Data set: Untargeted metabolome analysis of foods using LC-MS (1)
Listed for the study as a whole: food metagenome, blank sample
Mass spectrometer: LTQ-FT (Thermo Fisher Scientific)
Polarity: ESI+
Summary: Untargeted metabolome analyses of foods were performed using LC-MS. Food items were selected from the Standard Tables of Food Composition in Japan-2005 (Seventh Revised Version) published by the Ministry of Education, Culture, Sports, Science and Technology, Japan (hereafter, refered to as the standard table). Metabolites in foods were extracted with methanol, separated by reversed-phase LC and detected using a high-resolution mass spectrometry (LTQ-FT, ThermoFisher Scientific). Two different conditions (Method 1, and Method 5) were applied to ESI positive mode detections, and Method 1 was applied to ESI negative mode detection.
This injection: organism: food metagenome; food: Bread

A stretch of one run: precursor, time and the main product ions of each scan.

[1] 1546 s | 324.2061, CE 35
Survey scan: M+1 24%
212.1259  4%
268.1328  100%

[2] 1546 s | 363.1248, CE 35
245.2058  9%
263.0940  100%
345.1778  25%

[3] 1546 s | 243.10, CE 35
80.9176  8%
84.0866  14%
116.9768  9%
127.0279  76%
165.0399  14%
169.0945  8%
183.1189  9%
184.0377  8%
197.1605  10%
198.1169  7%
201.8586  22%
214.0823  6%
215.2334  6%
225.0184  100%

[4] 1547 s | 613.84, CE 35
469.8571  30%
477.2006  22%
498.4788  23%
499.7319  27%
514.8099  30%
522.3869  40%
526.0392  21%
548.9507  21%
576.9225  30%
577.6401  48%
586.7414  21%
595.5065  30%
601.1439  67%
602.1484  100%

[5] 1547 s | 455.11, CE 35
275.0160  7%
293.1669  100%
294.0787  5%
328.3282  7%
329.1951  15%
342.3587  3%
410.0117  5%
426.9855  7%
434.3240  4%
436.2152  11%
437.3377  12%
441.9939  3%
443.2022  4%
445.8527  12%

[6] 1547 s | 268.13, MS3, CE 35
212.1014  100%
252.1713  8%

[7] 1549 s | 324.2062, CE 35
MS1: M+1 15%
212.0780  3%
268.2060  100%

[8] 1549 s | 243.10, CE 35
98.8654  15%
114.8631  6%
116.9730  13%
127.0493  90%
183.1776  10%
197.2209  32%
198.1983  16%
199.2197  10%
207.1625  15%
213.1493  8%
214.8550  15%
219.8120  5%
225.0698  100%
226.0589  14%

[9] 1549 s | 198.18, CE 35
81.1174  11%
82.8887  32%
92.9689  17%
97.0152  38%
100.0406  14%
106.9425  19%
111.0319  21%
120.9490  13%
128.0494  9%
156.9689  10%
163.0364  14%
170.1291  11%
179.9604  100%
181.1050  16%

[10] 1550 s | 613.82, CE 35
371.1464  10%
393.8700  100%
428.7589  29%
433.1957  40%
450.7154  37%
456.9150  34%
567.1921  13%
577.5596  64%
592.9884  20%
595.0932  41%

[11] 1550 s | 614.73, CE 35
438.1752  32%
482.9970  21%
487.9618  31%
529.5546  100%
531.2446  17%
539.9969  14%
548.7905  20%
568.9249  86%
569.7512  9%
577.9372  30%
587.3889  53%
596.3635  77%
597.2719  66%
605.2497  95%

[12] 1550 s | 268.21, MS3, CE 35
212.1510  100%
252.0993  6%

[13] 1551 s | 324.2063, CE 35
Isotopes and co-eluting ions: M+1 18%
212.1271  4%
268.1344  100%

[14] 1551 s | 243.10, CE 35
80.9813  7%
98.9692  20%
116.9751  37%
126.9607  100%
157.8031  7%
179.1191  10%
182.8024  20%
184.9240  4%
187.0531  19%
196.9327  5%
200.1059  8%
202.0020  9%
213.0803  7%
225.0403  82%

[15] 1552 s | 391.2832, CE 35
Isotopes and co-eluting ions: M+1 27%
148.9227  44%
149.9022  13%
167.0010  16%
216.0460  7%
245.2975  16%
261.2718  15%
279.0425  8%
279.9467  40%
348.2123  10%
353.9796  13%
372.0074  5%
374.2561  100%
380.8350  18%
383.3569  13%

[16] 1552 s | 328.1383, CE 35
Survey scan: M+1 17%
253.0537  4%
311.1872  100%

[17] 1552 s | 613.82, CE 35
370.3022  18%
415.1271  20%
416.2039  17%
433.9567  24%
481.4889  20%
485.5336  20%
496.5792  18%
497.8349  19%
531.1547  18%
560.0027  33%
578.4232  25%
592.6403  100%
596.2897  72%
605.0258  20%

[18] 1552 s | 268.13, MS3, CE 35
212.0579  100%
252.1339  7%

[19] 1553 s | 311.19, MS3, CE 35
166.1093  9%
167.1561  8%
178.1669  4%
179.1265  6%
245.1031  4%
265.2391  21%
282.2454  3%
283.0204  11%
293.2259  100%

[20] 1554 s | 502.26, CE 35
187.1340  8%
261.1135  40%
299.2168  11%
328.2597  41%
356.1659  100%
374.2714  33%
454.5384  19%
456.3049  22%
467.2837  16%
480.8610  8%
481.7503  19%
484.2108  51%
485.3942  36%
493.9691  25%

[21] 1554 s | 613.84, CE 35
269.3028  8%
419.8151  5%
465.0952  3%
466.3323  5%
484.5139  10%
497.0848  7%
505.9998  12%
577.5573  9%
578.2880  6%
595.3969  100%
596.2783  9%
597.9680  4%

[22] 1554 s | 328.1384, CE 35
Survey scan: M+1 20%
252.9448  5%
311.1897  100%

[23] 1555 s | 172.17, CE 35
88.9269  9%
123.8604  4%
126.0358  29%
130.9067  100%
135.8249  7%
153.8969  21%
154.8844  10%

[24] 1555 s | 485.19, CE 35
293.1501  46%
364.9009  8%
369.0513  6%
431.2053  15%
438.4623  6%
439.2652  15%
443.8352  34%
448.4395  10%
449.0730  16%
453.0556  8%
467.0051  100%
468.0453  8%
471.1181  76%
475.6800  80%

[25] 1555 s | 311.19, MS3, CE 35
166.0397  5%
166.9903  11%
178.0392  4%
265.1427  14%
282.4717  4%
283.1061  24%
293.1939  100%

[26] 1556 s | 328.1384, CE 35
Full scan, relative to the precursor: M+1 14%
310.2354  100%

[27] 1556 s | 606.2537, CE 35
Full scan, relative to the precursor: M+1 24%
357.2607  6%
361.1578  7%
374.2043  38%
456.1949  4%
473.1959  100%
587.8160  3%
588.6493  4%
589.3363  4%
593.9871  4%

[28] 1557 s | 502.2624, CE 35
204.0438  9%
243.2514  7%
261.1822  35%
270.8148  13%
299.1369  17%
328.2108  75%
356.1833  100%
374.2060  36%
439.3564  8%
454.7718  8%
467.4242  12%
484.3177  66%
485.2281  42%
492.7847  7%

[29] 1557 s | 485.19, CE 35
200.1761  15%
242.8885  100%
366.2610  38%
366.9059  23%
370.1453  21%
385.8442  28%
403.7494  21%
427.2344  18%
443.6544  25%
453.1484  56%
465.8731  19%
468.7689  21%
476.7613  46%
478.1278  16%

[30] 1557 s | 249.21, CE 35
109.0084  4%
114.8774  47%
116.9569  9%
135.9271  5%
149.0231  9%
172.9962  100%
174.9541  16%
190.9718  3%
204.1497  4%
208.0983  6%
221.1466  7%
230.9691  57%

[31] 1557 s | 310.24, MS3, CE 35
166.0655  11%
178.0409  4%
264.0966  18%
282.0806  17%
292.1425  100%

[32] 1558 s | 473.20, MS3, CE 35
214.0651  6%
245.9212  12%
324.3920  10%
341.8484  6%
374.2255  100%
387.0700  10%
397.1922  14%
415.8770  7%
445.2374  4%
455.1833  10%
456.2361  17%

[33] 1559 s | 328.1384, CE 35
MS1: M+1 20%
310.1197  100%

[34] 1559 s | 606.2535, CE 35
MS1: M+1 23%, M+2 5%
356.1845  3%
361.1843  7%
374.1943  32%
445.2692  5%
456.2404  4%
473.2505  100%
588.3120  6%
589.2551  5%

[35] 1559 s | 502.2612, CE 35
204.0275  7%
242.9724  10%
261.1524  47%
299.1509  8%
328.1745  57%
356.2179  100%
374.3027  24%
431.3778  7%
439.3574  10%
449.4315  9%
467.3664  25%
483.8308  8%
484.4861  47%
485.3444  22%

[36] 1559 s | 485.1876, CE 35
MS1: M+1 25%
242.8845  100%
358.6525  4%
395.9624  7%
404.7593  7%
412.8608  4%
439.4661  6%
441.6876  10%
443.7855  6%
449.0926  4%
467.3710  18%
468.4354  15%
469.4527  4%
470.2388  4%
472.7131  6%

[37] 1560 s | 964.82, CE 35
898.7917  100%
946.5637  45%

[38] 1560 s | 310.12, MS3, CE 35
166.0238  14%
178.0643  5%
264.1459  18%
282.1695  19%
292.1229  100%

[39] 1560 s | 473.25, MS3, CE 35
221.6426  10%
228.0840  19%
325.0541  4%
341.9335  6%
357.0656  6%
358.7497  7%
374.1783  100%
396.7222  5%
438.4196  5%
439.1447  3%
445.1304  14%
455.4178  6%
456.4429  17%

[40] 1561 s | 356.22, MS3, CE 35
328.2999  100%
338.2991  14%

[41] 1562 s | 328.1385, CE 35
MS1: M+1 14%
310.1537  100%

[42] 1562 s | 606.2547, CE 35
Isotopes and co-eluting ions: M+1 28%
228.2224  8%
338.7359  8%
342.2867  4%
357.2256  6%
374.1265  18%
411.0149  15%
473.0318  100%
473.7338  12%
492.3453  4%
570.9356  6%
588.2830  5%
595.2495  21%

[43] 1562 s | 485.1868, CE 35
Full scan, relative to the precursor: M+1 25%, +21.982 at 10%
242.9232  32%
243.9102  60%
326.0295  19%
415.2697  23%
440.8570  67%
442.0121  16%
443.7711  24%
444.9127  12%
450.0655  20%
462.8943  40%
468.2190  100%
469.2677  39%
474.8722  12%
477.5001  36%

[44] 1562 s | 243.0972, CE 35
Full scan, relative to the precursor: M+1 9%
82.0274  12%
116.9699  16%
117.8860  9%
126.9413  44%
182.2105  25%
195.9446  28%
198.1475  24%
200.1003  26%
206.9050  10%
215.8996  16%
226.0527  100%

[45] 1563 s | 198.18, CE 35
68.8893  11%
70.9417  13%
80.9470  9%
83.0043  35%
86.0234  8%
94.9785  20%
96.9551  42%
106.9016  10%
114.0191  14%
127.9709  18%
163.0242  27%
180.0457  100%
181.0153  7%
182.9409  11%

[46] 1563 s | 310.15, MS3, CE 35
166.0760  15%
178.0254  5%
264.1509  19%
282.1349  19%
292.2458  100%

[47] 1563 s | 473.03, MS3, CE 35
200.1739  3%
228.2942  12%
246.0543  6%
259.9895  4%
338.1436  3%
342.1588  3%
356.1844  4%
356.9891  8%
374.2245  100%
428.2000  4%
439.3589  5%
445.2403  19%
455.3052  29%
456.2364  23%

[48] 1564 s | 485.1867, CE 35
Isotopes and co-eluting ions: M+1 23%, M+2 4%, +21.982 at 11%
156.9036  10%
242.9274  13%
243.8500  41%
279.8098  12%
325.0163  12%
369.8706  10%
395.9597  7%
405.8137  8%
440.1201  12%
447.0191  10%
457.3707  8%
462.8254  34%
468.5715  100%
475.8066  70%

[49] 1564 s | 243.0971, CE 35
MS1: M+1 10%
58.0173  19%
98.9305  14%
114.0377  15%
116.9369  5%
118.0115  18%
127.0426  64%
127.9580  45%
179.1171  8%
184.1735  5%
197.9818  26%
208.0410  16%
215.8939  12%
225.9021  100%
227.0018  30%

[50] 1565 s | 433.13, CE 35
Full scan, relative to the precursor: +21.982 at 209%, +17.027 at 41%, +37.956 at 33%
126.8718  30%
271.0036  100%
288.7344  43%
358.8928  13%
361.0720  13%
389.3085  13%
396.2304  24%
397.0767  19%
404.4213  13%
414.4265  22%
415.3380  73%
418.7739  63%
423.4246  53%
424.4331  31%

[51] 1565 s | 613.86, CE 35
370.2341  13%
371.0886  14%
386.3218  14%
488.2411  14%
545.0711  40%
565.2538  19%
575.4827  21%
577.0815  20%
577.9992  23%
589.9221  100%
595.7264  21%
596.3646  19%
600.3215  62%
604.4335  11%

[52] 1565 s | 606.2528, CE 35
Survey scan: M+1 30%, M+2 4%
246.1940  11%
298.1541  5%
374.2621  45%
375.2104  10%
429.2705  7%
446.3366  5%
456.7969  6%
473.1786  100%
474.1814  79%
564.3758  6%
578.0477  9%
580.4175  6%
588.4747  23%
589.6099  6%

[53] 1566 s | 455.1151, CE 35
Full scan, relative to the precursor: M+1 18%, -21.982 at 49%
275.1078  13%
293.0987  100%
329.0819  13%
335.2870  3%
427.2085  3%
437.1633  3%

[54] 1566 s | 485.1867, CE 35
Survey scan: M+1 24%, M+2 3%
244.0001  88%
343.1443  23%
370.8211  11%
396.1202  12%
404.0066  34%
404.7457  18%
413.3108  18%
462.8257  50%
468.2764  100%
469.2016  49%
477.4992  55%

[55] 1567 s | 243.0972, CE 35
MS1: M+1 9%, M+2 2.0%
99.8781  9%
126.9803  42%
127.8716  55%
140.1371  6%
168.2166  5%
170.2068  7%
181.9794  9%
201.0711  4%
203.0415  23%
205.0167  7%
208.1555  59%
215.9690  5%
226.0084  100%
226.9314  28%

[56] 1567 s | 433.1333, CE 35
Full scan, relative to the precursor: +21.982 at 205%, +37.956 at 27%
252.7841  62%
271.0785  64%
273.0187  39%
277.1828  48%
288.1093  76%
288.9347  53%
346.2077  94%
349.0585  45%
361.3207  74%
379.1816  72%
397.1736  93%
402.3048  95%
416.3428  58%
425.3872  100%

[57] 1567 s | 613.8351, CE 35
371.2034  100%
440.3795  4%
450.6825  11%
451.3150  27%
487.2362  30%
488.2119  16%
523.3740  73%
554.6192  21%
576.3293  73%
595.4370  84%

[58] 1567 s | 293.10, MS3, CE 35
265.1140  4%
275.0459  100%

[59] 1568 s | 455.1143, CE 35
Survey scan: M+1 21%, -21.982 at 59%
275.0338  12%
293.0924  100%
329.2438  9%

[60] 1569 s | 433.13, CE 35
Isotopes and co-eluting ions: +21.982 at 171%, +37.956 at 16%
127.0381  100%
253.0549  10%
271.2780  70%
307.2286  11%
343.0698  88%
346.3718  10%
350.9191  22%
365.2819  28%
368.7157  30%
397.1117  72%
414.7281  75%
